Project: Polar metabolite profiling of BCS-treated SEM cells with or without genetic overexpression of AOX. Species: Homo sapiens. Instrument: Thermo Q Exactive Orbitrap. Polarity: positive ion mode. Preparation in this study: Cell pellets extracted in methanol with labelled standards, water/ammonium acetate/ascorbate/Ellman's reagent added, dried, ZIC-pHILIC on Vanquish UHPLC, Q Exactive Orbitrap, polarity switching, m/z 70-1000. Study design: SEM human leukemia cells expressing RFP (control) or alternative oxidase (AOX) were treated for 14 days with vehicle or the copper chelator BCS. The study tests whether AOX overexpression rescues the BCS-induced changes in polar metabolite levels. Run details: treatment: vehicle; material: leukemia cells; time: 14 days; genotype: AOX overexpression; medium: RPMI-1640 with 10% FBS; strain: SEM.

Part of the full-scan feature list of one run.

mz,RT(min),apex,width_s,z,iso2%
312.325,1.85,7.7e5,10,-,-
446.990,1.85,7.3e5,10,-,-
86.951,1.85,7.0e5,9,-,-
702.535,1.85,6.7e5,13,-,-
824.609,1.85,6.6e5,13,1,-
81.505,1.85,6.5e5,7,-,-
760.575,1.87,9.5e7,13,1,14
788.607,1.87,4.8e7,16,1,12
732.548,1.87,3.5e7,12,1,-
376.257,1.87,1.3e7,9,1,2
442.035,1.87,9.2e6,10,1,8
746.564,1.87,9.0e6,16,1,15
706.531,1.87,7.6e6,12,1,12
746.601,1.87,6.5e6,16,1,-
718.568,1.87,5.7e6,12,1,-
774.591,1.87,4.7e6,13,1,11
814.624,1.87,4.5e6,15,1,28
474.007,1.87,3.7e6,10,1,13
730.532,1.87,3.7e6,12,1,-
744.585,1.87,2.8e6,13,1,-
434.310,1.87,2.7e6,12,1,-
704.517,1.87,2.3e6,10,1,-
352.319,1.87,2.0e6,9,1,-
87.623,1.87,2.0e6,16,-,-
716.552,1.87,1.9e6,10,1,-
800.608,1.87,1.8e6,12,1,-
470.066,1.87,1.4e6,12,-,-
780.580,1.87,1.2e6,12,-,-
822.629,1.87,1.2e6,13,1,-
336.324,1.87,1.1e6,10,1,-
692.551,1.87,1.1e6,12,1,-
87.734,1.87,1.0e6,13,-,-
84.507,1.87,1.0e6,12,-,-
690.535,1.87,8.2e5,10,1,-
466.173,1.87,6.7e5,10,-,-
824.645,1.87,6.6e5,10,1,-
87.397,1.87,6.2e5,12,-,-
742.569,1.87,5.6e5,13,-,-
163.075,1.90,5.8e7,12,1,1
393.284,1.90,2.9e7,9,1,3
343.152,1.90,2.6e7,9,1,3
77.038,1.90,2.8e6,6,-,-
720.582,1.90,2.1e6,15,1,-
352.158,1.90,2.0e6,9,1,-
401.205,1.90,1.8e6,9,1,-
421.315,1.90,1.5e6,9,1,-
329.004,1.90,1.3e6,12,-,-
720.546,1.90,1.1e6,13,1,-
275.112,1.90,6.2e5,7,-,-
678.498,1.90,6.1e5,12,-,-
149.059,1.92,3.0e8,10,1,-
315.121,1.92,1.2e8,10,1,2
332.148,1.92,9.0e7,10,1,2
360.179,1.92,2.0e7,12,1,3
105.033,1.92,1.4e7,10,1,-
118.065,1.92,7.7e6,10,1,-
311.184,1.92,3.6e6,7,1,-
774.628,1.92,3.1e6,16,1,14
373.173,1.92,1.9e6,9,1,-
388.210,1.92,1.8e6,10,1,-
376.173,1.92,9.3e5,13,-,-
689.551,1.92,9.3e5,12,-,-
78.174,1.92,8.8e5,7,-,-
205.158,1.92,7.8e5,12,-,-
730.568,1.92,7.5e5,22,-,-
279.158,1.92,7.2e5,15,-,-
437.371,1.92,6.6e5,10,-,-
387.191,1.92,6.5e5,6,-,-
842.650,1.92,6.3e5,19,1,-
703.568,1.95,2.4e7,13,1,11
701.551,1.95,2.1e6,10,-,-
862.616,1.95,2.1e6,13,1,-
748.609,1.95,2.1e6,21,1,-
337.103,1.95,1.8e6,9,1,-
327.006,1.95,1.2e6,13,-,-
453.367,1.95,1.2e6,13,1,-
171.137,1.95,1.1e6,13,-,-
731.600,1.95,9.7e5,18,1,-
675.535,1.95,9.4e5,12,1,-
293.195,1.95,7.3e5,9,-,-
811.660,1.95,6.1e5,13,-,-
402.189,1.95,5.9e5,7,-,-
78.285,1.95,5.6e5,10,-,-
530.287,1.95,5.5e5,7,-,-
218.138,1.97,1.9e6,9,-,-
149.067,1.97,7.6e5,9,-,-
106.013,1.97,6.4e5,9,-,-
211.169,2.00,1.1e6,10,-,-
358.366,2.00,1.0e6,12,1,-
280.135,2.00,7.2e5,15,-,-
117.091,2.00,5.6e5,9,-,-
384.294,2.00,5.5e5,7,-,-
228.195,2.02,1.7e7,10,1,-
239.127,2.02,6.1e6,10,1,-
813.676,2.02,2.0e6,27,1,-
309.226,2.02,1.8e6,7,1,-
192.138,2.02,1.1e6,10,-,-
193.158,2.02,1.1e6,12,-,-
191.164,2.02,8.1e5,10,-,-
378.985,2.02,5.8e5,7,-,-
